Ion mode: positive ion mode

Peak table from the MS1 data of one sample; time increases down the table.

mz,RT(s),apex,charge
391.284,1133,5.9e5,-
211.004,1133,4.9e5,-
199.975,1133,4.2e5,-
230.982,1133,4.0e5,-
273.167,1133,3.4e5,-
204.966,1133,3.3e5,-
158.003,1133,2.9e5,-
241.884,1133,2.5e5,-
191.001,1133,2.4e5,-
180.990,1133,2.2e5,-
181.988,1133,1.8e5,-
170.469,1137,2.2e5,-
301.888,1137,2.1e5,-
170.980,1137,2.0e5,-
145.315,1140,1.2e6,-
214.089,1140,8.8e5,-
145.315,1140,7.1e5,-
196.017,1140,6.5e5,-
232.980,1140,2.0e5,-
128.951,1140,1.9e5,-
284.911,1143,5.0e5,-
226.012,1143,4.9e5,-
198.017,1143,2.4e5,-
302.896,1143,1.9e5,-
154.990,1146,7.6e5,-
217.003,1146,6.9e5,-
254.949,1146,6.6e5,-
258.886,1146,5.1e5,-
203.983,1146,2.5e5,-
167.982,1146,2.4e5,-
213.983,1146,2.2e5,-
293.855,1146,2.2e5,-
145.314,1149,1.3e6,-
158.961,1149,6.1e5,-
171.993,1149,3.8e5,-
241.002,1149,3.2e5,-
141.958,1149,2.5e5,-
237.938,1149,2.5e5,-
184.986,1152,1.2e6,-
277.965,1152,9.6e5,-
199.169,1152,3.4e5,-
283.914,1152,2.1e5,-
368.019,1155,1.3e6,-
370.190,1155,1.2e6,-
269.070,1155,1.1e6,-
186.981,1155,4.6e5,-
223.094,1155,4.2e5,-
190.050,1155,4.2e5,-
309.131,1155,4.2e5,-
200.991,1155,3.8e5,-
340.024,1155,3.7e5,-
262.987,1155,3.6e5,-
197.993,1155,3.5e5,-
235.014,1155,2.2e5,-
249.957,1155,2.0e5,-
232.980,1159,2.5e5,-
494.812,1159,2.2e5,-
249.970,1159,2.0e5,-
303.884,1162,1.2e6,-
245.993,1162,6.8e5,-
172.977,1162,6.2e5,-
331.029,1162,5.9e5,-
217.998,1162,3.9e5,-
186.058,1162,2.5e5,-
171.150,1162,2.4e5,-
304.891,1165,8.4e5,-
237.044,1165,7.9e5,-
284.911,1165,7.2e5,-
223.096,1165,5.6e5,-
224.012,1165,4.2e5,-
338.164,1168,1.1e6,-
158.961,1168,7.1e5,-
201.976,1168,6.1e5,-
223.988,1168,5.7e5,-
341.019,1168,4.8e5,-
403.809,1168,3.5e5,-
184.961,1168,3.0e5,-
181.014,1168,2.7e5,-
301.888,1168,2.2e5,-
247.468,1168,1.8e5,-
226.012,1171,4.6e5,-
207.159,1171,4.3e5,-
154.989,1171,3.2e5,-
181.988,1171,1.6e5,-
204.967,1174,1.1e6,-
321.894,1174,4.0e5,-
167.013,1174,3.5e5,-
461.363,1174,2.6e5,-
184.003,1174,1.9e5,-
180.990,1174,1.8e5,-
202.078,1174,1.8e5,-
145.314,1178,1.3e6,-
145.314,1178,9.4e5,-
266.244,1178,9.3e5,1
285.066,1178,8.0e5,-
217.998,1178,5.4e5,-
326.092,1178,5.0e5,-
230.982,1178,3.4e5,-
228.007,1178,3.2e5,-
171.993,1178,3.1e5,-
199.169,1178,2.8e5,-
197.992,1178,2.6e5,-
264.004,1178,2.2e5,-
209.661,1178,1.7e5,-
128.951,1178,1.6e5,-
172.977,1181,5.5e5,-
203.983,1181,3.2e5,-
332.893,1181,3.0e5,-
189.980,1181,2.8e5,-
183.987,1181,1.4e5,-
284.911,1184,5.9e5,-
214.090,1184,5.5e5,-
223.064,1184,3.5e5,-
173.030,1184,2.8e5,-
158.003,1184,2.6e5,-
156.991,1184,2.4e5,-
223.988,1187,5.6e5,-
211.004,1187,3.7e5,-
275.889,1187,2.5e5,-
234.943,1187,2.4e5,-
293.175,1187,1.9e5,-
154.990,1190,8.2e5,-
254.949,1190,5.9e5,-
184.961,1190,3.4e5,-
272.902,1190,3.1e5,-
171.993,1190,2.6e5,-
203.971,1190,2.6e5,-
170.469,1190,1.8e5,-
420.319,1193,1.1e6,-
184.986,1193,1.0e6,-
245.993,1193,7.0e5,-
201.976,1193,6.2e5,-
397.191,1193,4.9e5,-
224.186,1193,3.6e5,-
167.013,1193,2.8e5,-
449.814,1193,2.6e5,-
243.002,1193,2.3e5,-
249.970,1193,1.7e5,-
327.908,1193,1.7e5,-
199.029,1196,9.0e5,-
186.981,1196,6.3e5,-
224.012,1196,4.7e5,-
288.919,1196,3.0e5,-
276.897,1196,2.9e5,-
230.982,1196,2.8e5,-
158.003,1196,2.1e5,-
277.965,1200,1.1e6,-
195.993,1200,5.5e5,-
139.988,1200,2.5e5,-
158.986,1200,2.0e5,-
204.967,1203,8.1e5,-
225.987,1203,6.2e5,-
223.096,1203,6.1e5,-
226.012,1203,5.3e5,-
283.911,1203,3.5e5,-
331.029,1203,3.5e5,-
251.185,1203,2.5e5,-
300.921,1203,2.1e5,-
223.988,1206,6.4e5,-
258.887,1206,5.9e5,-
266.938,1206,4.2e5,-
213.983,1206,2.4e5,-
199.029,1209,1.2e6,-
331.002,1209,6.9e5,-
217.003,1209,6.4e5,-
186.981,1209,5.2e5,-
203.983,1209,3.2e5,-
241.002,1209,2.5e5,-
207.985,1209,2.3e5,-
357.319,1212,6.8e5,-
214.090,1212,5.2e5,-
320.874,1212,3.4e5,-
229.141,1212,2.5e5,-
258.886,1215,5.3e5,-
200.996,1215,4.5e5,-
212.008,1215,2.3e5,-
202.078,1215,1.7e5,-
225.987,1218,6.6e5,-
173.030,1218,2.4e5,-
302.896,1218,2.4e5,-
403.809,1218,1.9e5,-
215.983,1218,1.8e5,-
304.892,1222,9.8e5,-
172.977,1222,6.3e5,-
195.993,1222,6.2e5,-
284.911,1222,6.1e5,-
223.096,1222,5.1e5,-
237.185,1222,5.0e5,-
113.992,1222,3.9e5,-
273.167,1222,3.3e5,-
145.311,1225,9.2e5,-
286.881,1225,5.8e5,-
211.004,1225,5.5e5,-
226.012,1225,4.9e5,-
331.885,1225,3.7e5,-
393.240,1225,2.1e5,-
283.913,1225,1.7e5,-
145.312,1228,1.1e6,-
277.965,1228,7.1e5,-
196.017,1228,5.5e5,-
